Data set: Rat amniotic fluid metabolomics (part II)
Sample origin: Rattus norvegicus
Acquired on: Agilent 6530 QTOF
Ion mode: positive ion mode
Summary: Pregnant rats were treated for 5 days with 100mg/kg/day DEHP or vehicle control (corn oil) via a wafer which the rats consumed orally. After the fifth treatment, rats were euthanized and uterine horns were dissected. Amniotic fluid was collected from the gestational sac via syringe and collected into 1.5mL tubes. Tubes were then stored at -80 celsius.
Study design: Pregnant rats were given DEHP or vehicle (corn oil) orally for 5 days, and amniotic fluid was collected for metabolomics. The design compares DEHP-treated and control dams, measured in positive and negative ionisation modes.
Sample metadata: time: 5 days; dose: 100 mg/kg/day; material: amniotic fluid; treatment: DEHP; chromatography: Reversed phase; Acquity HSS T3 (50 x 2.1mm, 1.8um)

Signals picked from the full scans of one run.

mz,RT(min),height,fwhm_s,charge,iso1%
267.139,8.51,7.9e4,6,1,19
366.123,8.51,6.8e4,6,2,42
539.193,8.51,6.7e4,5,2,64
343.155,8.51,4.3e4,5,1,22
239.143,8.51,2.9e4,6,1,18
364.176,8.51,2.8e4,6,1,22
427.091,8.51,1.2e4,7,1,20
885.334,8.51,1.0e4,4,2,108
299.165,8.51,9.3e3,6,1,24
386.636,8.52,2.9e4,6,2,45
265.123,8.52,1.4e4,5,1,19
213.566,8.52,1.4e4,8,2,26
234.079,8.53,3.6e4,8,2,27
431.103,8.53,2.2e4,8,-,-
203.079,8.54,1.8e4,8,-,-
212.085,8.54,1.8e4,8,2,18
331.155,8.92,3.8e4,5,1,22
303.159,8.92,2.9e4,5,1,21
235.087,8.92,1.8e4,5,2,29
285.149,8.93,1.1e4,5,1,22
371.147,8.93,9.2e3,4,1,19
922.010,9.51,1.6e4,160,-,-
471.198,9.94,1.9e4,7,1,22
185.115,10.05,3.5e4,5,1,10
229.142,10.23,9.1e4,5,1,11
207.159,10.23,1.1e4,5,1,18
291.113,10.23,9.1e3,5,1,13
229.142,10.37,8.4e4,5,1,11
207.160,10.37,1.0e4,5,-,-
233.079,10.65,3.0e4,5,1,13
211.095,10.77,1.2e4,5,1,14
217.047,11.15,4.1e4,5,1,12
172.977,13.24,2.0e4,742,-,-
225.112,13.75,1.3e4,5,1,17
241.142,14.16,1.7e4,7,1,14
209.116,14.16,9.7e3,7,-,-
268.189,14.50,3.1e4,7,1,15
236.163,14.50,2.3e4,6,1,14
214.180,14.50,1.4e4,6,1,16
399.179,14.53,2.0e5,5,1,23
461.149,14.53,2.2e4,5,1,25
208.076,14.53,2.1e4,5,2,22
209.118,14.53,2.1e4,5,1,15
377.196,14.53,1.8e4,5,1,22
261.111,14.56,1.1e4,6,1,16
213.147,14.64,6.1e4,7,1,12
238.178,14.69,2.7e4,6,1,17
238.179,14.70,2.7e4,5,1,17
216.196,14.70,9.1e3,5,1,16
245.079,15.01,2.5e4,5,1,14
180.136,15.27,1.6e4,5,-,-
158.154,15.27,1.7e4,5,1,12
331.116,15.80,3.3e4,5,1,17
194.558,15.80,1.3e4,5,2,22
266.173,15.85,3.0e4,5,1,19
244.191,15.85,2.0e4,5,1,19
226.180,15.86,1.5e4,5,-,-
245.115,15.89,1.0e4,6,1,17
250.179,16.16,1.0e5,7,1,15
282.205,16.17,1.8e5,6,1,16
228.196,16.17,1.0e5,6,1,15
409.163,16.49,8.6e3,5,1,23
381.169,16.77,2.1e4,5,1,24
274.274,17.03,1.7e4,5,1,18
273.111,17.03,1.0e4,6,1,17
333.169,17.32,2.8e4,5,1,22
311.187,17.32,1.6e4,5,1,21
398.243,17.33,1.8e4,5,1,23
195.103,17.38,9.6e3,5,-,-
153.573,17.44,8.8e3,5,2,24
249.148,17.44,8.7e3,5,-,-
290.270,17.45,1.1e4,5,1,18
172.170,17.56,1.5e4,5,1,14
519.330,17.89,9.4e3,5,1,35
239.163,17.99,8.0e4,5,1,14
239.162,18.18,3.3e4,5,1,15
337.106,18.19,2.0e5,5,1,19
149.060,18.20,1.3e4,5,1,14
616.178,18.30,9.4e4,5,1,40
238.112,18.38,1.5e4,5,-,-
296.220,18.70,2.3e4,6,1,19
158.998,18.74,1.4e4,554,-,-
373.163,18.81,9.1e3,5,1,26
373.233,18.84,1.0e4,5,1,29
333.243,18.85,1.0e4,5,1,25
209.190,18.86,1.3e4,5,1,16
311.154,18.86,1.2e4,5,-,-
223.205,18.86,1.1e4,5,1,19
310.236,18.86,1.0e4,6,-,-
249.183,18.87,4.2e4,5,1,16
191.179,18.87,1.3e4,5,1,18
144.586,18.87,1.2e4,5,1,6
519.330,18.94,1.2e4,5,1,33
249.183,19.12,4.3e4,5,1,16
191.179,19.12,1.2e4,5,1,19
311.155,19.12,1.1e4,6,1,21
144.586,19.12,1.1e4,5,-,-
209.190,19.12,1.1e4,5,1,20
223.205,19.12,1.0e4,5,1,17
128.987,19.28,9.3e3,525,-,-
331.189,19.39,2.6e4,4,1,18
309.206,19.39,8.9e3,6,-,-
273.183,19.53,1.6e4,5,1,21
503.336,19.54,4.8e4,5,1,33
445.332,19.54,4.6e4,5,1,30
565.306,19.54,1.8e4,5,1,36
606.332,19.55,9.1e3,5,1,38
331.189,19.63,5.4e4,5,1,21
291.196,19.63,1.9e4,4,1,22
235.170,19.71,2.6e4,5,1,18
179.589,19.83,1.1e4,4,2,21
252.127,19.88,1.1e4,5,-,-
481.354,19.89,3.6e5,5,1,30
503.335,19.89,2.2e5,5,1,30
983.679,19.89,1.1e5,4,1,63
565.305,19.89,9.3e4,5,1,31
301.180,19.89,9.3e3,7,2,30
606.331,19.89,4.5e4,5,1,39
597.331,19.89,1.0e4,5,1,49
399.179,20.08,4.7e4,5,1,23
377.197,20.08,1.2e4,4,1,23
249.185,20.09,1.5e4,5,1,18
365.137,20.50,4.3e4,7,1,24
300.290,20.55,1.3e4,4,1,24
355.227,20.58,1.4e4,4,1,25
289.155,20.60,1.3e4,4,1,15
301.142,20.68,1.9e5,4,1,17
279.161,20.68,2.2e4,4,1,18
289.154,20.73,1.6e4,5,1,14
335.126,20.75,1.2e5,4,1,20
313.144,20.76,1.1e4,4,1,23
301.142,20.84,2.0e5,5,1,17
149.023,20.84,8.7e3,5,-,-
279.161,20.84,2.1e4,5,1,17
205.086,20.84,1.1e4,4,1,16
293.208,21.13,1.5e4,6,1,19
126.985,21.17,2.1e4,657,-,-
269.209,21.19,1.0e4,4,1,15
143.994,21.21,1.1e4,331,-,-
295.223,21.36,1.2e4,6,1,22
269.209,21.37,6.9e4,4,1,17
143.991,21.39,1.1e4,3,-,-
399.251,21.43,1.9e4,4,1,23
421.233,21.44,1.0e5,3,1,20
313.235,21.49,1.6e4,4,1,23
293.210,21.49,9.9e3,4,1,24
315.193,21.52,2.5e4,3,1,19
468.310,21.57,2.0e4,3,-,-
253.632,21.57,1.8e4,4,2,28
295.220,21.61,8.6e3,4,-,-
309.205,21.71,2.2e6,4,1,18
199.169,21.71,1.6e5,3,1,13
111.117,21.71,1.3e5,3,1,8
371.175,21.71,8.6e4,3,1,18
595.419,21.71,8.0e4,3,1,35
183.602,21.71,3.9e4,4,2,23
256.086,21.71,3.7e4,3,-,-
215.059,21.71,3.6e4,3,1,9
306.197,21.71,3.2e4,3,2,36
69.070,21.71,2.9e4,3,1,8
287.222,21.71,2.6e4,4,1,17
304.249,21.71,2.0e4,4,-,-
325.179,21.71,1.7e4,4,1,19
204.115,21.71,1.6e4,3,2,25
332.280,21.71,1.6e4,5,1,22
389.148,21.71,1.4e4,3,1,23
318.264,21.71,1.2e4,5,-,-
168.031,21.71,1.0e4,3,-,-
387.149,21.71,9.5e3,3,1,19
430.390,21.74,1.3e4,3,1,31
280.159,21.76,3.5e4,4,-,-
239.133,21.76,1.5e4,3,1,12
339.159,21.76,1.2e4,3,1,19
400.378,21.77,2.6e4,4,1,29
337.242,21.80,1.0e4,6,1,22
494.325,21.84,2.2e4,7,1,29
297.214,21.84,9.8e3,3,-,-
319.225,21.85,1.1e4,13,1,23
609.341,21.89,6.7e4,4,1,36
266.640,21.90,2.2e4,8,1,6
516.306,21.90,9.4e3,8,-,-
283.231,21.92,1.1e4,3,-,-
487.325,21.94,9.0e3,5,1,33
279.648,21.95,1.1e4,4,-,-
341.266,21.95,1.5e4,5,1,22
520.340,21.95,9.6e3,4,1,38
182.985,21.95,9.5e3,736,-,-
291.648,21.97,3.3e4,4,2,28
544.340,21.97,2.6e4,4,1,34
566.322,21.97,1.2e4,3,1,34
385.293,22.00,1.5e5,5,1,21
502.293,22.00,1.7e4,3,1,29
270.624,22.00,1.2e4,3,2,39
363.310,22.00,1.1e4,5,1,25
526.293,22.00,1.4e4,3,1,37
282.624,22.00,1.1e4,3,-,-
429.320,22.03,4.9e5,5,1,22
223.146,22.03,2.6e4,5,2,25
491.290,22.03,2.4e4,5,1,30
407.337,22.03,2.1e4,5,1,26
